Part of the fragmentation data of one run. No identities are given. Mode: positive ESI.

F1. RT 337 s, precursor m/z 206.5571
105.033: 100 / 197.050: 34 / 106.034: 32 / 204.060: 32 / 201.007: 31 / 195.047: 28 / 162.007: 27 / 196.122: 26 / 143.990: 25 / 179.005: 22

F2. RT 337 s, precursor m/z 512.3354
334.098: 100 / 512.332: 73 / 120.089: 64 / 241.147: 60 / 183.110: 59 / 510.354: 59 / 203.124: 58 / 441.307: 52 / 99.044: 51 / 185.139: 48

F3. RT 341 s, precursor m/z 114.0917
114.091: 100 / 82.540: 28

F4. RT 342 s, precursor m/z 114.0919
114.092: 100 / 100.024: 31

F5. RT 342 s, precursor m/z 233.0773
233.079: 100 / 219.061: 35 / 173.091: 29 / 218.162: 20 / 179.100: 16 / 178.996: 14 / 200.092: 12

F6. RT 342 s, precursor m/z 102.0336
88.023: 100 / 79.018: 48 / 97.027: 39 / 84.963: 15

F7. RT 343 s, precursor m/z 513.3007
513.303: 100 / 271.225: 45 / 319.107: 36 / 341.210: 34 / 133.086: 34 / 227.138: 33 / 357.675: 32 / 166.011: 30 / 94.067: 29 / 190.111: 29

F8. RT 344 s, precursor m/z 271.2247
139.038: 100 / 107.083: 84 / 172.051: 81 / 195.132: 81 / 255.156: 79 / 91.059: 72 / 253.223: 66 / 149.055: 62 / 261.036: 56 / 150.062: 55

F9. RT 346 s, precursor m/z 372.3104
372.312: 100 / 255.245: 16 / 313.225: 15 / 333.190: 15 / 155.074: 15 / 233.069: 15 / 171.080: 14 / 165.136: 13 / 177.126: 13 / 196.799: 13

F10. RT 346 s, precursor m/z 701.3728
701.367: 100 / 243.146: 35 / 699.418: 33 / 355.112: 28 / 592.973: 27 / 637.728: 27 / 338.275: 26 / 170.101: 26 / 239.105: 26 / 244.132: 26

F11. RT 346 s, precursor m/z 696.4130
263.240: 100 / 355.281: 66 / 245.227: 58 / 613.356: 57 / 176.114: 54 / 287.151: 54 / 331.187: 52 / 693.627: 52 / 241.113: 51 / 229.155: 50

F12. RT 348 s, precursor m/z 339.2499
337.227: 100 / 295.230: 39 / 165.126: 37 / 277.220: 36 / 208.078: 36 / 328.162: 35 / 337.109: 35 / 231.206: 33 / 135.117: 32 / 281.086: 32

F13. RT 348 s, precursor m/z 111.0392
99.008: 100 / 98.852: 95 / 88.021: 88 / 95.865: 38 / 97.025: 37

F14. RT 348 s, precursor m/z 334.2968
310.918: 100 / 149.083: 87 / 151.106: 77 / 150.063: 76 / 115.111: 75 / 97.101: 73 / 149.058: 71 / 300.277: 71 / 276.135: 70 / 197.137: 66

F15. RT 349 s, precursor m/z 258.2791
258.280: 100 / 95.087: 10 / 193.193: 10 / 143.993: 9 / 221.204: 9 / 189.161: 9 / 222.194: 9 / 139.109: 9 / 109.103: 8 / 225.147: 8

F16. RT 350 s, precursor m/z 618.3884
382.204: 100 / 415.229: 94 / 321.252: 86 / 616.351: 86 / 219.064: 80 / 301.142: 80 / 307.074: 80 / 209.166: 76 / 151.145: 75 / 212.123: 75

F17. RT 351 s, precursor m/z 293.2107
293.213: 100 / 275.162: 34 / 250.936: 34 / 275.195: 34 / 189.927: 32 / 249.143: 30 / 291.194: 30 / 197.134: 28 / 121.100: 27 / 183.099: 27

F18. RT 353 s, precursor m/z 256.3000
256.301: 100 / 163.075: 18 / 203.178: 18 / 125.134: 17 / 113.100: 14 / 238.223: 14 / 128.044: 14 / 149.060: 14 / 237.191: 14 / 181.124: 13

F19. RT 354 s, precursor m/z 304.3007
304.302: 100 / 212.238: 15 / 91.054: 11 / 213.241: 4 / 92.058: 1 / 142.015: 1 / 268.303: 1

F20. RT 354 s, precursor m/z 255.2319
135.114: 100 / 97.099: 93 / 237.225: 91 / 121.104: 75 / 107.086: 68 / 177.052: 62 / 239.126: 61 / 153.122: 60 / 154.134: 59 / 185.149: 57

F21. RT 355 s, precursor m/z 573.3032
313.275: 100 / 167.102: 19 / 555.299: 19 / 249.165: 14 / 410.204: 13 / 540.503: 12 / 335.080: 11 / 337.103: 11 / 98.983: 11 / 295.163: 11

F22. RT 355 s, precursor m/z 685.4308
685.431: 100 / 442.373: 28 / 682.411: 25 / 273.101: 21 / 639.376: 20 / 187.118: 19 / 187.137: 19 / 211.221: 19 / 626.378: 19 / 479.284: 18

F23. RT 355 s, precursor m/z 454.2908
282.278: 100 / 311.257: 66 / 386.230: 36 / 422.760: 29 / 312.262: 28 / 108.089: 28 / 146.112: 28 / 403.284: 28 / 340.157: 28 / 172.991: 27

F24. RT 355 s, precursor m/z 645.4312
609.401: 100 / 634.629: 63 / 241.157: 60 / 157.110: 59 / 161.127: 59 / 287.148: 55 / 228.134: 54 / 282.190: 52 / 383.149: 50 / 514.314: 50

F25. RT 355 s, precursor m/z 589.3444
313.267: 100 / 587.294: 83 / 227.136: 64 / 98.985: 62 / 533.827: 57 / 133.083: 55 / 259.196: 53 / 181.160: 51 / 249.162: 49 / 333.212: 49

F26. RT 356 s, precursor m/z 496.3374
184.073: 100 / 496.336: 56 / 137.135: 9 / 135.084: 9 / 420.127: 9 / 259.087: 9 / 181.090: 8 / 185.076: 8 / 249.146: 8 / 251.222: 8

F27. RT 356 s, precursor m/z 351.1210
351.118: 100 / 159.105: 15 / 297.017: 14 / 181.867: 14 / 221.144: 14 / 239.031: 14 / 149.133: 13 / 349.244: 13 / 239.253: 12 / 247.105: 12

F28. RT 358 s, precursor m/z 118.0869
118.086: 100 / 94.856: 17

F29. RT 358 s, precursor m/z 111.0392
88.024: 100 / 98.884: 99 / 99.010: 96 / 97.031: 91 / 96.013: 65 / 87.002: 21

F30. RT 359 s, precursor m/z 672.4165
639.366: 100 / 209.060: 85 / 657.427: 78 / 670.419: 75 / 107.093: 74 / 240.237: 71 / 127.074: 70 / 454.251: 66 / 639.431: 66 / 424.298: 65

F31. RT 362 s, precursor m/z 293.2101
293.208: 100 / 262.142: 44 / 265.099: 42 / 291.191: 36 / 181.114: 33 / 176.949: 32 / 251.168: 30 / 159.115: 29 / 99.078: 28 / 160.057: 18

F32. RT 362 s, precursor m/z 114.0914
114.089: 100 / 94.042: 17 / 96.504: 15

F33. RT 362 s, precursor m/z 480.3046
308.295: 100 / 339.288: 20 / 309.298: 18 / 308.047: 13 / 435.654: 13 / 308.378: 12 / 345.203: 11 / 225.111: 10 / 468.444: 10 / 478.679: 10

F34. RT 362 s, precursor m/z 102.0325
90.526: 100 / 97.026: 64 / 79.020: 45 / 99.529: 45

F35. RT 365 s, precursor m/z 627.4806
325.236: 100 / 95.088: 62 / 326.239: 62 / 392.301: 59 / 149.133: 58 / 319.224: 58 / 426.245: 57 / 140.067: 56 / 545.957: 56 / 469.296: 55

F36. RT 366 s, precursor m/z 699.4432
699.437: 100 / 143.112: 48 / 192.026: 46 / 517.289: 46 / 417.174: 45 / 463.282: 44 / 512.238: 44 / 301.050: 42 / 175.079: 42 / 633.323: 42

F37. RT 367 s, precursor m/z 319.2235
319.224: 100 / 301.213: 24 / 106.094: 14 / 268.147: 14 / 312.958: 13 / 303.095: 13 / 317.300: 13 / 269.297: 13 / 108.089: 12 / 317.313: 10

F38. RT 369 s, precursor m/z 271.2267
271.225: 100 / 121.104: 48 / 137.129: 43 / 95.086: 41 / 242.074: 40 / 109.102: 38 / 253.224: 36 / 125.098: 32 / 213.112: 31 / 223.099: 30

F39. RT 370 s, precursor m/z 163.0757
163.076: 100 / 105.032: 77

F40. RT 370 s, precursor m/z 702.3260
699.446: 100 / 700.447: 87 / 163.077: 29 / 261.186: 16 / 669.417: 13 / 615.342: 11 / 285.177: 10 / 366.200: 10 / 343.152: 10 / 221.055: 9

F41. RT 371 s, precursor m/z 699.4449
699.442: 100 / 541.354: 9 / 697.426: 9 / 416.862: 8 / 511.345: 8 / 195.116: 7 / 245.138: 7 / 347.111: 7 / 91.057: 7 / 323.183: 7

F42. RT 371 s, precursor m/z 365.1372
365.139: 100 / 221.103: 45 / 149.061: 44 / 204.913: 43 / 271.206: 39 / 167.112: 36 / 265.105: 36 / 363.171: 35 / 274.187: 34 / 360.697: 33

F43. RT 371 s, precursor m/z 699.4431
699.446: 100 / 697.427: 18 / 487.286: 13 / 503.056: 12 / 318.256: 12 / 204.157: 11 / 249.150: 11 / 578.368: 11 / 121.102: 11 / 303.161: 11

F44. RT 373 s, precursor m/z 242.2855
242.282: 100 / 190.901: 13 / 198.118: 13 / 143.919: 12 / 234.112: 11 / 113.971: 11 / 139.111: 11 / 195.154: 11 / 231.131: 11 / 224.000: 10

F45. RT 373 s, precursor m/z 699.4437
699.445: 100 / 697.421: 32 / 415.224: 18 / 149.121: 16 / 263.168: 16 / 367.293: 16 / 660.085: 15 / 246.190: 14 / 455.269: 14 / 171.127: 13

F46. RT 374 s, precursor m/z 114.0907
114.090: 100 / 81.064: 23 / 83.862: 21

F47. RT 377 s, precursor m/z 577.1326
577.134: 100 / 365.138: 89 / 341.067: 40 / 321.234: 29 / 366.132: 29 / 149.023: 29 / 385.093: 27 / 404.718: 23 / 193.061: 21 / 87.046: 21

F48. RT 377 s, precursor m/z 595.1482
577.135: 100 / 578.136: 43 / 193.053: 29 / 149.022: 14 / 385.093: 11 / 579.142: 11 / 593.363: 11 / 255.150: 11 / 387.254: 10 / 385.133: 10

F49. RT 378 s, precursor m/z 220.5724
105.033: 100 / 106.039: 77 / 218.072: 71 / 215.025: 52 / 210.070: 38 / 209.066: 35 / 162.103: 34 / 163.074: 32 / 179.001: 32 / 211.057: 31

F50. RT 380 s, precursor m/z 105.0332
105.032: 100 / 96.052: 15

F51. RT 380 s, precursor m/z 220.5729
105.034: 100 / 209.065: 100 / 163.074: 60 / 128.965: 50 / 97.077: 43 / 215.021: 39 / 218.072: 37 / 160.994: 31 / 105.091: 19 / 106.947: 7

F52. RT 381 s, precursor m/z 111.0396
97.031: 100 / 88.025: 71 / 101.056: 63 / 87.000: 60

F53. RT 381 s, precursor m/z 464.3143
464.316: 100 / 300.281: 62 / 292.162: 55 / 292.306: 48 / 167.115: 47 / 365.128: 47 / 249.253: 46 / 447.232: 44 / 169.133: 43 / 379.129: 42

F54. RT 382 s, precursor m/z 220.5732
160.994: 100 / 105.035: 95 / 179.000: 84 / 218.071: 75 / 178.104: 59 / 134.028: 58 / 165.129: 48 / 210.061: 48 / 200.984: 47 / 200.205: 40

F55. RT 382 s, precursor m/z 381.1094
381.107: 100 / 149.133: 40 / 379.297: 39 / 181.117: 37 / 355.218: 37 / 345.125: 36 / 163.077: 35 / 286.189: 33 / 303.216: 31 / 363.303: 30

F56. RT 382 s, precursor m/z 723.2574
381.110: 100 / 382.116: 24 / 105.034: 21 / 133.084: 20 / 365.134: 18 / 293.223: 15 / 176.149: 14 / 383.107: 14 / 365.201: 12 / 521.362: 12

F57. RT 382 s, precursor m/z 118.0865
118.086: 100 / 117.067: 16 / 118.426: 4

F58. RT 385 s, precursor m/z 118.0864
118.086: 100 / 99.531: 24 / 99.001: 18 / 91.100: 16

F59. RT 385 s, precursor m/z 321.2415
321.240: 100 / 282.311: 26 / 234.297: 24 / 161.127: 21 / 139.116: 20 / 227.021: 20 / 291.174: 19 / 131.083: 18 / 141.097: 18 / 253.097: 17

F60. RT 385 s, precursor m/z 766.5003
766.507: 100 / 133.085: 38 / 757.991: 38 / 144.081: 34 / 209.112: 32 / 247.206: 32 / 291.225: 31 / 732.487: 31 / 377.733: 26 / 361.744: 25

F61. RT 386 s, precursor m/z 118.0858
118.087: 100 / 101.024: 37

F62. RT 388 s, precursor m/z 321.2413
303.180: 100 / 321.237: 59 / 119.093: 36 / 123.125: 36 / 121.012: 34 / 303.324: 33 / 129.986: 31 / 262.152: 31 / 305.259: 28 / 223.099: 28

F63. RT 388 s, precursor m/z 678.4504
678.453: 100 / 133.086: 39 / 670.932: 35 / 247.205: 33 / 90.090: 31 / 675.362: 30 / 675.509: 29 / 91.052: 28 / 355.379: 28 / 134.999: 26

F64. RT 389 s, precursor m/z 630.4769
630.479: 100 / 291.235: 58 / 133.086: 46 / 117.091: 45 / 613.442: 41 / 459.273: 40 / 89.059: 34 / 355.221: 34 / 463.184: 33 / 628.365: 33

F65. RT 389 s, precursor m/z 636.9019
634.424: 100 / 626.422: 65 / 636.903: 61 / 133.088: 59 / 155.103: 55 / 177.106: 45 / 221.137: 42 / 628.386: 42 / 337.108: 32 / 634.923: 31

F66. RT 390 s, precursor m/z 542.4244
542.427: 100 / 507.359: 30 / 327.209: 28 / 115.113: 27 / 177.116: 27 / 442.486: 27 / 245.146: 25 / 165.096: 24 / 319.121: 23 / 279.236: 23

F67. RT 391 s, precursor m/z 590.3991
85.100: 100 / 590.393: 82 / 581.893: 78 / 425.318: 74 / 155.098: 68 / 275.175: 67 / 253.026: 65 / 99.046: 63 / 273.220: 62 / 295.689: 61

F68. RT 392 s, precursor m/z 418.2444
415.303: 100 / 299.149: 87 / 300.281: 64 / 385.259: 62 / 165.027: 58 / 402.219: 57 / 201.129: 56 / 215.016: 56 / 345.170: 56 / 140.065: 54

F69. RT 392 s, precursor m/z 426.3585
426.358: 100 / 407.332: 38 / 362.667: 31 / 85.027: 26 / 144.105: 22 / 146.059: 22 / 97.105: 21 / 123.116: 21 / 161.115: 21 / 197.148: 21

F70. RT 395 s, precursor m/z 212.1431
205.138: 100 / 97.097: 93 / 120.080: 81 / 180.070: 75 / 194.117: 73 / 150.064: 61 / 174.057: 61 / 111.044: 55

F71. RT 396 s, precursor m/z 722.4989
291.229: 100 / 121.067: 75 / 133.086: 74 / 218.139: 45 / 705.491: 45 / 177.113: 40 / 274.196: 40 / 187.148: 39 / 707.423: 39 / 165.090: 38

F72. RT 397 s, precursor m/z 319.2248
319.222: 100 / 303.230: 23 / 137.095: 18 / 207.044: 13 / 133.091: 13 / 139.118: 12 / 203.101: 12 / 265.254: 11 / 83.084: 10 / 266.252: 10

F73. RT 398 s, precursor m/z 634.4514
634.448: 100 / 247.201: 31 / 133.085: 30 / 617.426: 26 / 177.114: 22 / 239.092: 19 / 221.155: 17 / 225.129: 17 / 292.226: 17 / 420.298: 17

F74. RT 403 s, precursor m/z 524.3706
524.368: 100 / 184.072: 75 / 85.102: 45 / 229.195: 44 / 239.157: 40 / 258.112: 40 / 228.140: 40 / 522.354: 39 / 169.120: 38 / 282.261: 38

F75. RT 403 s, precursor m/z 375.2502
375.249: 100 / 341.196: 30 / 232.175: 27 / 103.033: 26 / 317.200: 25 / 246.081: 25 / 356.218: 23 / 317.150: 22 / 175.116: 21 / 357.135: 21

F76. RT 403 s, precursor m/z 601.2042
601.204: 100 / 233.076: 22 / 381.094: 18 / 379.268: 18 / 491.309: 16 / 190.994: 16 / 480.177: 16 / 567.391: 15 / 171.038: 15 / 163.079: 15

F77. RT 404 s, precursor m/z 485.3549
102.066: 100 / 188.102: 61 / 451.239: 60 / 477.343: 58 / 311.321: 57 / 89.061: 57 / 247.133: 57 / 144.074: 56 / 384.223: 55 / 310.319: 54

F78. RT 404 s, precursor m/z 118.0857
118.086: 100 / 113.009: 23 / 90.508: 17

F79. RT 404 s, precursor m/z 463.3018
463.301: 100 / 370.733: 64 / 362.220: 51 / 133.085: 36 / 454.824: 35 / 177.111: 34 / 276.836: 29 / 221.136: 29 / 115.075: 29 / 362.724: 28

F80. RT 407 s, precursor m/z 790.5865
790.589: 100 / 133.084: 24 / 788.455: 20 / 782.527: 19 / 233.072: 18 / 670.442: 17 / 726.409: 17 / 788.416: 17 / 91.066: 16 / 446.267: 16

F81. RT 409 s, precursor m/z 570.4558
570.454: 100 / 553.434: 40 / 184.142: 16 / 371.229: 16 / 239.123: 16 / 321.241: 15 / 554.423: 15 / 399.258: 15 / 131.080: 14 / 215.128: 14

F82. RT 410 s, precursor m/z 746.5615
746.561: 100 / 133.085: 87 / 729.526: 65 / 555.296: 52 / 341.200: 45 / 434.783: 44 / 300.946: 41 / 183.219: 39 / 186.089: 39 / 449.273: 38

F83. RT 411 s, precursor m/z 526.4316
526.431: 100 / 509.402: 96 / 133.087: 69 / 177.115: 69 / 510.402: 58 / 327.206: 31 / 141.168: 29 / 171.098: 29 / 115.113: 27 / 204.060: 25

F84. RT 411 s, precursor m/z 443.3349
443.334: 100 / 137.130: 9 / 371.224: 8 / 125.094: 8 / 192.073: 8 / 299.259: 8 / 302.919: 7 / 327.266: 7 / 143.066: 7 / 314.162: 6

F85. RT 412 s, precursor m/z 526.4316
526.434: 100 / 509.406: 73 / 327.200: 35 / 133.106: 26 / 177.109: 25 / 221.138: 23 / 338.288: 18 / 401.127: 17 / 510.407: 16 / 493.341: 15

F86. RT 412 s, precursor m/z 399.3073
399.308: 100 / 291.191: 10 / 294.054: 10 / 389.758: 10 / 135.117: 9 / 211.025: 9 / 123.118: 8 / 199.070: 8 / 187.146: 8 / 223.159: 8

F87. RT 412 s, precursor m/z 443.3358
443.333: 100 / 402.211: 11 / 315.182: 10 / 441.344: 10 / 291.160: 9 / 226.946: 9 / 234.233: 9 / 425.336: 9 / 164.083: 9 / 234.191: 9

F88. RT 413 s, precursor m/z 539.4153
340.317: 100 / 235.177: 75 / 213.112: 71 / 436.776: 70 / 133.090: 64 / 179.119: 61 / 507.506: 61 / 172.104: 60 / 265.193: 60 / 537.352: 58

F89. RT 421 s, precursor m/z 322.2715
322.273: 100 / 237.221: 19 / 149.094: 18 / 146.088: 15 / 145.068: 15 / 221.996: 15 / 151.145: 12 / 183.169: 11 / 302.182: 11 / 191.828: 11

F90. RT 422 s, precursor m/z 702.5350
702.536: 100 / 177.112: 30 / 391.286: 25 / 685.512: 19 / 416.318: 19 / 222.005: 17 / 625.802: 16 / 312.266: 15 / 207.119: 14 / 327.068: 14

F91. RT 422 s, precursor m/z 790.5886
790.577: 100 / 561.346: 82 / 419.272: 77 / 567.320: 77 / 203.104: 75 / 338.115: 70 / 283.257: 68 / 463.244: 66 / 139.116: 65 / 151.082: 65

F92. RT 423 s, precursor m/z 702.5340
702.535: 100 / 133.087: 17 / 177.110: 16 / 134.088: 13 / 99.117: 11 / 685.501: 10 / 283.203: 9 / 628.430: 9 / 687.520: 8 / 183.216: 8

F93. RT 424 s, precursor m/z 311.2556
311.256: 100 / 121.101: 15 / 179.177: 14 / 266.097: 13 / 240.157: 12 / 275.165: 12 / 298.698: 11 / 309.189: 11 / 95.083: 10 / 181.031: 10

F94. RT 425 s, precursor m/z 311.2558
311.255: 100 / 83.086: 21 / 270.139: 21 / 249.127: 19 / 236.875: 17 / 99.080: 17 / 184.109: 17 / 242.925: 16 / 267.168: 16 / 287.121: 16

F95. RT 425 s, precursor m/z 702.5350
702.534: 100 / 133.087: 65 / 265.159: 59 / 699.460: 42 / 227.128: 41 / 234.193: 39 / 403.250: 37 / 218.121: 35 / 693.413: 35 / 369.326: 34

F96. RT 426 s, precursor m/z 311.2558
311.255: 100 / 277.254: 13 / 109.098: 13 / 99.046: 13 / 99.113: 11 / 83.082: 11 / 293.009: 10 / 309.196: 10 / 279.193: 10 / 286.912: 9

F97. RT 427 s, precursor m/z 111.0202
99.013: 100

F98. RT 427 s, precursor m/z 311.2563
311.254: 100 / 259.244: 18 / 111.080: 17 / 171.140: 15 / 173.106: 14 / 283.080: 14 / 154.992: 13 / 242.124: 13 / 309.204: 11 / 192.178: 10

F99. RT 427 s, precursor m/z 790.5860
790.594: 100 / 251.714: 34 / 783.496: 33 / 184.078: 31 / 393.282: 30 / 622.330: 30 / 341.740: 29 / 415.244: 29 / 213.176: 29 / 177.112: 29

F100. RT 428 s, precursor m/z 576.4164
576.413: 100 / 299.128: 35 / 133.092: 33 / 414.379: 31 / 448.196: 30 / 357.225: 29 / 113.062: 29 / 545.214: 27 / 272.891: 27 / 414.289: 26

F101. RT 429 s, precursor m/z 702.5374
702.535: 100 / 685.497: 33 / 125.099: 26 / 89.057: 22 / 348.291: 21 / 137.132: 17 / 663.450: 17 / 177.103: 16 / 699.479: 16 / 133.089: 15

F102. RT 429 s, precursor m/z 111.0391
97.007: 100 / 97.029: 100 / 79.020: 92 / 99.016: 76

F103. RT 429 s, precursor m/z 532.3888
532.391: 100 / 173.046: 58 / 316.336: 52 / 436.373: 52 / 163.145: 51 / 191.140: 44 / 451.256: 44 / 122.068: 43 / 344.184: 43 / 452.393: 43

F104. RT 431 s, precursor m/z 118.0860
118.086: 100 / 77.723: 21

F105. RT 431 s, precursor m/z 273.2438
97.102: 100 / 111.118: 73 / 127.150: 59 / 227.236: 57 / 81.071: 56 / 172.085: 44 / 83.088: 44 / 148.927: 44 / 216.015: 44 / 237.035: 40

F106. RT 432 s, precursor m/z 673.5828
348.288: 100 / 349.288: 16 / 350.303: 16 / 435.322: 14 / 671.431: 11 / 347.277: 10 / 350.276: 8 / 572.826: 8 / 449.326: 8 / 161.097: 8

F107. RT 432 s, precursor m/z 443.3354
443.336: 100 / 425.314: 34 / 427.301: 27 / 129.072: 23 / 441.305: 22 / 392.912: 21 / 403.272: 20 / 220.902: 19 / 302.151: 19 / 273.108: 18

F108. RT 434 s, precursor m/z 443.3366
443.338: 100 / 183.072: 24 / 307.262: 22 / 344.114: 21 / 318.075: 20 / 392.289: 20 / 248.171: 20 / 233.094: 20 / 146.040: 19 / 182.065: 19

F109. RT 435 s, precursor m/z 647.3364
647.342: 100 / 645.429: 29 / 527.375: 26 / 137.140: 26 / 127.112: 25 / 349.281: 24 / 567.443: 24 / 305.182: 24 / 171.101: 24 / 343.193: 24

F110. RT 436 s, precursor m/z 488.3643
488.363: 100 / 260.153: 68 / 245.123: 60 / 448.083: 44 / 175.048: 26 / 108.048: 23 / 277.220: 21 / 300.012: 21 / 486.359: 21 / 258.134: 21

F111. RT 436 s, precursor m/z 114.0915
114.091: 100 / 101.266: 28

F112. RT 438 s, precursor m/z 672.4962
99.117: 100 / 99.044: 96 / 407.202: 96 / 135.089: 91 / 423.326: 90 / 157.083: 87 / 226.946: 86 / 189.166: 84 / 109.100: 83 / 137.130: 81

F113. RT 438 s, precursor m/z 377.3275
377.330: 100 / 195.125: 72 / 177.166: 67 / 307.147: 47 / 318.170: 45 / 375.287: 45 / 197.841: 44 / 333.274: 40 / 261.110: 35 / 227.063: 31

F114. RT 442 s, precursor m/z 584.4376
584.436: 100 / 133.088: 44 / 177.108: 43 / 376.243: 43 / 93.069: 42 / 184.091: 41 / 539.377: 41 / 507.386: 40 / 288.099: 38 / 323.283: 38

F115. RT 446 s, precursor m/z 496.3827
496.382: 100 / 494.361: 83 / 451.367: 75 / 87.070: 46 / 322.349: 46 / 207.213: 45 / 479.404: 45 / 159.117: 45 / 241.067: 43 / 420.319: 43

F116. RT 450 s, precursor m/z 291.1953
179.073: 100 / 161.062: 76 / 155.153: 31 / 180.068: 25 / 133.064: 24 / 162.063: 23 / 193.085: 21 / 288.274: 19 / 135.114: 17 / 180.892: 5

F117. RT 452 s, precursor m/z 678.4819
678.484: 100 / 676.440: 9 / 193.130: 9 / 349.274: 9 / 254.208: 8 / 675.442: 8 / 209.114: 7 / 605.323: 7 / 163.841: 7 / 187.148: 7

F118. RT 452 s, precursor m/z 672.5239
672.520: 100 / 655.498: 49 / 177.124: 28 / 115.081: 27 / 339.267: 24 / 273.141: 24 / 656.494: 24 / 117.087: 22 / 442.310: 22 / 127.150: 21

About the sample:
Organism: Homo sapiens
Instrument: maXis
Sample: material: skin swab; method: C18 reverse phase, ESI positive, maXis; clinical group: psoriasis; extract: ethanol-water (1:1)
Study: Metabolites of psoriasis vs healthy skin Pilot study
